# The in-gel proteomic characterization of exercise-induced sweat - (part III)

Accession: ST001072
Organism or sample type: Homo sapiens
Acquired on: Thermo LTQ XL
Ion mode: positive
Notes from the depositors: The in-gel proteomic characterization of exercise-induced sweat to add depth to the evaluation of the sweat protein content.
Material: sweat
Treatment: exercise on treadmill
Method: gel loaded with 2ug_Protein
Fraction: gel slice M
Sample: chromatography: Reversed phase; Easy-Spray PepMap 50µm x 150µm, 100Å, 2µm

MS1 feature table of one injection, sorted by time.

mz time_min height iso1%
1005.023 20.71 1.9e4 -
614.023 20.71 1.2e4 -
782.339 20.84 4.0e4 -
783.007 20.84 3.6e4 -
904.117 20.84 3.4e4 -
562.985 20.84 3.4e4 -
923.018 20.84 3.0e4 -
574.992 20.84 2.2e4 -
899.162 20.84 2.1e4 -
557.973 20.84 2.0e4 -
564.962 20.84 1.9e4 -
956.101 20.84 1.5e4 -
361.025 20.84 1.2e4 -
500.029 20.84 1.1e4 -
1020.985 20.84 1.0e4 -
485.981 20.96 4.0e4 -
425.049 20.96 3.7e4 -
494.981 20.96 3.3e4 -
508.985 20.96 2.1e4 -
360.027 20.96 1.5e4 -
446.118 20.96 1.1e4 -
406.028 20.96 1.1e4 -
661.284 21.09 4.2e4 -
427.005 21.09 3.4e4 -
355.161 21.09 3.4e4 -
903.013 21.09 3.3e4 -
443.220 21.09 2.8e4 -
502.968 21.09 2.5e4 -
696.354 21.09 2.5e4 -
861.133 21.09 2.2e4 62
401.165 21.09 2.1e4 -
929.993 21.09 1.9e4 -
459.049 21.09 1.6e4 -
1129.023 21.09 1.5e4 -
430.886 21.09 1.4e4 -
906.088 21.09 1.3e4 -
939.031 21.09 1.2e4 -
883.139 21.09 1.1e4 -
963.036 21.19 4.5e4 -
894.019 21.19 4.0e4 63
542.994 21.19 3.6e4 -
469.974 21.19 3.1e4 -
941.078 21.19 2.2e4 -
500.997 21.19 2.1e4 -
992.995 21.19 2.1e4 -
1383.100 21.19 1.9e4 -
1000.984 21.19 1.9e4 -
500.968 21.19 1.7e4 -
582.109 21.19 1.5e4 -
926.100 21.19 1.3e4 -
557.018 21.19 1.3e4 -
915.031 21.31 4.4e4 32
535.263 21.31 4.0e4 -
444.073 21.31 3.5e4 -
813.108 21.31 3.2e4 -
995.043 21.31 2.7e4 -
1283.141 21.31 1.8e4 -
497.103 21.31 1.5e4 -
405.042 21.31 1.1e4 -
681.849 21.42 2.7e4 -
791.125 21.42 2.6e4 -
521.999 21.42 2.4e4 -
906.033 21.42 2.3e4 -
929.037 21.42 1.8e4 -
509.946 21.42 1.8e4 -
897.021 21.42 1.6e4 -
1381.110 21.42 1.6e4 -
511.941 21.42 1.6e4 -
1397.072 21.42 1.3e4 -
1000.009 21.42 1.3e4 -
604.090 21.42 1.2e4 -
540.991 21.42 1.2e4 -
1261.159 21.42 1.2e4 -
887.074 21.53 4.1e4 -
464.974 21.53 3.9e4 -
440.031 21.53 3.3e4 -
907.060 21.53 2.6e4 -
889.021 21.53 1.7e4 -
516.003 21.53 1.5e4 -
472.981 21.53 1.5e4 -
461.000 21.64 3.8e4 -
484.973 21.64 3.7e4 -
909.027 21.64 3.2e4 -
488.979 21.64 3.1e4 -
979.019 21.64 2.8e4 -
866.097 21.64 2.4e4 -
984.045 21.64 2.2e4 72
994.050 21.64 2.1e4 -
408.995 21.64 1.4e4 -
594.979 21.64 1.3e4 -
805.333 21.75 4.6e4 -
680.974 21.75 4.3e4 -
674.059 21.75 4.3e4 -
456.207 21.75 4.1e4 -
970.430 21.75 3.1e4 -
558.965 21.75 3.0e4 -
717.981 21.75 2.8e4 176
961.059 21.75 2.5e4 -
841.413 21.75 2.3e4 -
578.951 21.75 2.1e4 -
978.027 21.75 2.0e4 -
942.049 21.75 1.7e4 -
480.968 21.75 1.5e4 -
354.165 21.75 1.4e4 -
615.279 21.87 4.3e4 -
502.158 21.87 4.0e4 -
1202.569 21.87 3.7e4 -
373.116 21.87 3.7e4 -
556.989 21.87 3.3e4 -
467.970 21.87 3.0e4 -
999.446 21.87 3.0e4 -
502.195 21.87 3.0e4 -
574.000 21.87 2.6e4 -
401.148 21.87 2.5e4 -
964.040 21.87 2.1e4 89
429.943 21.87 1.9e4 -
1403.095 21.87 1.8e4 -
659.805 21.87 1.8e4 -
639.304 21.87 1.5e4 -
709.358 22.00 1.7e4 -
421.038 22.00 1.6e4 -
668.143 22.00 1.5e4 -
471.971 22.00 1.1e4 -
1380.508 22.13 3.6e4 -
999.004 22.13 2.2e4 -
545.107 22.13 2.1e4 -
730.119 22.13 1.5e4 -
476.971 22.25 2.6e4 -
491.098 22.25 2.1e4 -
538.082 22.25 1.2e4 -
489.000 22.25 1.2e4 -
1241.598 22.37 4.6e4 84
926.456 22.37 3.9e4 -
707.289 22.37 2.8e4 -
613.295 22.37 2.0e4 55
440.079 22.37 1.9e4 -
875.391 22.37 1.4e4 -
1521.890 22.37 1.4e4 -
1035.420 22.49 2.7e4 -
560.064 22.49 2.5e4 -
363.101 22.49 1.2e4 -
389.249 22.60 4.4e4 -
555.275 22.60 3.8e4 -
1256.572 22.60 3.8e4 -
425.165 22.60 3.0e4 -
468.244 22.60 2.8e4 -
1196.553 22.60 2.5e4 -
606.766 22.60 2.5e4 -
463.257 22.60 2.3e4 -
611.261 22.69 1.1e4 -
602.073 22.69 1.0e4 -
369.121 22.69 1.0e4 -
684.122 22.92 3.9e4 -
746.096 22.92 1.2e4 -
740.079 22.92 7.9e3 -
443.223 23.05 1.6e4 -
489.054 23.05 9.5e3 -
761.660 23.30 2.7e4 123
468.071 23.30 2.7e4 -
446.089 23.30 1.3e4 -
416.035 23.30 1.0e4 -
685.122 23.30 7.1e3 -
617.801 23.43 4.3e4 50
432.883 23.43 9.2e3 -
718.069 23.56 3.7e4 -
863.201 23.56 2.3e4 -
885.181 23.56 1.9e4 -
372.223 23.67 4.1e4 -
886.471 23.67 4.1e4 -
846.627 23.67 3.2e4 -
553.345 23.67 2.0e4 -
685.310 23.67 2.0e4 -
880.452 23.67 2.0e4 -
690.271 23.67 1.7e4 -
597.333 23.67 1.6e4 -
836.428 23.67 1.6e4 -
853.881 23.67 1.5e4 -
581.338 23.67 1.4e4 -
680.087 23.67 1.1e4 -
440.248 23.67 1.1e4 -
353.218 23.78 4.4e4 -
682.386 23.78 3.7e4 -
371.228 23.78 3.3e4 -
962.456 23.78 2.4e4 -
448.716 23.78 2.3e4 -
455.259 23.78 1.3e4 -
458.259 23.78 1.0e4 -
802.428 23.90 3.3e4 -
513.081 23.90 3.1e4 -
791.610 23.90 1.3e4 -
443.739 23.90 9.5e3 -
1332.570 24.03 3.9e4 -
968.503 24.03 3.2e4 -
853.476 24.03 2.9e4 -
856.522 24.03 2.6e4 -
782.683 24.03 2.3e4 -
667.289 24.03 1.9e4 -
1115.570 24.16 4.7e4 45
755.279 24.16 3.4e4 -
577.123 24.16 8.7e3 -
